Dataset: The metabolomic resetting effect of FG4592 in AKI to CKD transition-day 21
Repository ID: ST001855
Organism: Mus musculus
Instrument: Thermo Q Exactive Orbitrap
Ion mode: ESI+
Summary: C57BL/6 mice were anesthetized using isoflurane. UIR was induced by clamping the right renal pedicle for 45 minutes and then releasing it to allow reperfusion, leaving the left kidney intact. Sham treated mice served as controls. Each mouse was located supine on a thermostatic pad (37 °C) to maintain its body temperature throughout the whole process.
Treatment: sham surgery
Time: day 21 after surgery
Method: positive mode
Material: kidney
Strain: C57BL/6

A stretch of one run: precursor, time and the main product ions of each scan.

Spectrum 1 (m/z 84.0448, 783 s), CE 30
peak_mz,int
56.0502,17
57.0341,1
84.0448,100

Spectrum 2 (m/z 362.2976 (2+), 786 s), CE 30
peak_mz,int
57.0706,31
85.0653,32
123.1169,55
184.1330,28
202.1072,68
283.2629,75
302.1955,24
312.2529,95
312.7544,33
340.3205,100

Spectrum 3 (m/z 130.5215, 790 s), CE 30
peak_mz,int
84.0448,100
85.0481,6
87.0044,56
88.0046,44
96.0096,17
97.0098,77
106.0150,13
111.0203,8
113.9638,10
115.9641,9

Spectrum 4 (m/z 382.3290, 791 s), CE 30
peak_mz,int
109.1013,1
184.0728,1
308.8992,1
336.8948,1
382.3287,100

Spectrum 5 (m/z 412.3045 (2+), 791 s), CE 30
peak_mz,int
81.0704,18
123.1169,64
140.1433,17
184.1330,24
202.1073,100
283.2631,54
312.2527,89
312.7540,32
340.3204,69
341.2435,16

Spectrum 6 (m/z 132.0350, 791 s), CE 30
peak_mz,int
86.0968,27
88.0046,56
89.0023,25
97.0098,100
98.0075,46
106.0150,16
107.0127,8
111.0203,10
115.9642,14
117.9596,6

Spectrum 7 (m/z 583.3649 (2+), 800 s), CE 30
peak_mz,int
89.0601,58
95.0164,13
95.0858,15
104.1072,29
109.1014,21
119.0524,20
133.0860,29
155.0103,100
184.0732,81
341.3040,57

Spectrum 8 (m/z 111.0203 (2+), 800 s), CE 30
peak_mz,int
69.0705,30
87.0044,100
88.0046,52
88.5036,46
96.0096,39
97.0098,85
98.0074,19
113.9637,36
115.9640,19
131.9741,20

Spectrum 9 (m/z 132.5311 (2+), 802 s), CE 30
peak_mz,int
86.0968,38
88.0046,55
89.0023,44
97.0098,100
98.0075,79
99.5125,52
100.5102,43
106.0150,16
108.5177,30
109.5153,25

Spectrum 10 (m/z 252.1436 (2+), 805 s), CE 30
peak_mz,int
57.0706,54
71.0861,45
81.0704,21
85.1016,28
95.0859,39
98.9845,51
109.1015,21
159.9821,23
170.9982,48
201.0087,100

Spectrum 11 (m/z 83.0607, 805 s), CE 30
peak_mz,int
55.0550,10
56.0503,100
59.0498,6
74.0971,5
83.0608,25

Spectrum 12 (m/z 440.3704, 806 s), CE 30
peak_mz,int
184.0726,1
440.3708,100

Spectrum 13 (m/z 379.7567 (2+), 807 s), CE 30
peak_mz,int
57.0706,100
71.0861,86
81.0703,40
83.0860,37
85.1016,60
95.0859,72
109.1014,36
313.2733,50
403.2134,49
405.2143,77

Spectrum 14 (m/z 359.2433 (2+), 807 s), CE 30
peak_mz,int
57.0706,19
183.0505,16
199.0451,67
200.0454,15
223.1171,15
239.1124,33
240.1138,10
255.1075,100
256.1089,33
297.2981,12

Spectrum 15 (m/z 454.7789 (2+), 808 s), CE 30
peak_mz,int
86.0969,17
104.1073,59
184.0732,78
189.0052,15
203.0212,14
240.0993,100
288.6414,13
313.2734,53
314.0292,24
504.3439,22

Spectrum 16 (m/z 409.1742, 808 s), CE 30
peak_mz,int
84.0811,1
109.1014,1
184.0727,1
409.1744,100

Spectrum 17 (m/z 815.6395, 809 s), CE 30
peak_mz,int
86.0968,6
184.0732,100
185.0767,12

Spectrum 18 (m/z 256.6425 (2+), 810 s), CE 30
peak_mz,int
57.0706,59
71.0861,48
81.0703,16
83.0860,18
85.1016,37
95.0858,28
109.1012,18
190.0007,100
191.9960,68
208.0105,12

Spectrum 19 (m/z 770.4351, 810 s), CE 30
peak_mz,int
86.0968,5
88.9978,11
184.0732,100
195.0027,11
301.2111,31
404.1584,9
422.1702,7
448.1872,8
697.4072,9
770.4368,30

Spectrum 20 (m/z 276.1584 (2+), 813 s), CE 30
peak_mz,int
57.0706,30
71.0861,31
81.0703,13
85.1016,20
95.0858,23
109.1013,11
135.0803,14
190.0007,100
191.9960,18
208.0112,19

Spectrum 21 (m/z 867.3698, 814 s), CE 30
peak_mz,int
184.0732,9
437.1937,8
453.1672,100
454.1705,13

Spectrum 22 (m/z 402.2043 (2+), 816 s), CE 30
peak_mz,int
57.0706,27
71.0861,30
85.0288,100
85.1016,17
86.0322,23
95.0859,23
135.0804,24
283.2628,64
313.2734,36
407.2095,18

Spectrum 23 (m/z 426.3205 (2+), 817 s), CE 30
peak_mz,int
81.0704,24
95.0860,15
123.1169,58
184.0731,100
184.1331,19
202.1072,69
311.2936,37
326.2686,52
326.7704,21
368.3518,54

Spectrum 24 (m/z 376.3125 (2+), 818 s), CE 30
peak_mz,int
62.0607,18
81.0703,13
102.0916,100
123.1169,52
302.1958,29
311.2940,32
368.3518,54
369.3555,13
376.3134,9
568.4570,12

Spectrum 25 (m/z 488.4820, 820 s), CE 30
peak_mz,int
74.0970,2
184.0731,1
488.4825,100

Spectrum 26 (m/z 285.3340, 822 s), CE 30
peak_mz,int
57.0704,1
60.0814,4
71.0861,1
285.3341,100

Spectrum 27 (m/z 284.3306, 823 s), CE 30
peak_mz,int
60.0813,1
83.0860,1
284.3310,100

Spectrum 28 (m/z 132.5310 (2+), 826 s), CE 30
peak_mz,int
86.0969,40
88.0046,51
89.0023,42
97.0098,100
98.0075,76
99.5125,50
100.5102,43
106.0150,16
108.5177,28
109.5154,26

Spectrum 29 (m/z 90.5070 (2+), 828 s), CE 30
peak_mz,int
55.0549,3
70.0657,5
72.0813,100
73.0846,5

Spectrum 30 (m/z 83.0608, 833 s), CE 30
peak_mz,int
55.0549,18
56.0502,100
59.0498,6
74.0967,4
74.9989,5
77.8728,4
83.0610,29

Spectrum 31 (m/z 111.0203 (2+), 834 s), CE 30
peak_mz,int
55.0550,28
68.0500,17
69.0705,87
87.0044,54
88.0045,57
88.5035,47
97.0098,100
98.0075,30
106.0149,16
115.9641,24

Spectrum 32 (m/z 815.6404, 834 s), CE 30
peak_mz,int
86.0968,5
184.0731,100
185.0766,12

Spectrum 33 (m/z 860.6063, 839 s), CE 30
peak_mz,int
86.0968,4
184.0732,36
185.0773,3
250.2523,10
262.2526,100
263.2563,8
280.2633,12

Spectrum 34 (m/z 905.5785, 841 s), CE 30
peak_mz,int
184.0733,44
267.1121,8
535.2330,12
567.2608,58
568.2640,11
595.2534,8
609.2367,24
626.2719,46
627.2807,100
628.2833,17

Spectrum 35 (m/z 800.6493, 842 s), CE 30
peak_mz,int
91.6579,92
114.1140,84
199.0086,100
215.1571,94
344.6247,84

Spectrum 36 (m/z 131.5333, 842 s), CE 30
peak_mz,int
55.1475,76
60.3205,78
73.3694,100
73.7415,87
74.4525,93
77.7323,86
114.8013,93

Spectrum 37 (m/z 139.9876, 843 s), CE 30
peak_mz,int
68.6725,15
69.0607,13
73.3670,13
92.6716,100
113.3192,14
113.8223,15
126.4708,14
135.1960,18

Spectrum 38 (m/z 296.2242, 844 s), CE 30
peak_mz,int
152.1650,70
161.0961,86
164.1013,100
205.1690,81
266.7430,75

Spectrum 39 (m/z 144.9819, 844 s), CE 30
peak_mz,int
59.4480,63
67.8670,59
73.6532,76
92.6740,100
101.9157,69

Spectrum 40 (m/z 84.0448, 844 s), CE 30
peak_mz,int
70.9956,92
72.4607,100
75.6273,88

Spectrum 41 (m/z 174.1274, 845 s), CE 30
peak_mz,int
63.5969,82
64.1435,86
108.1810,100
110.8196,99
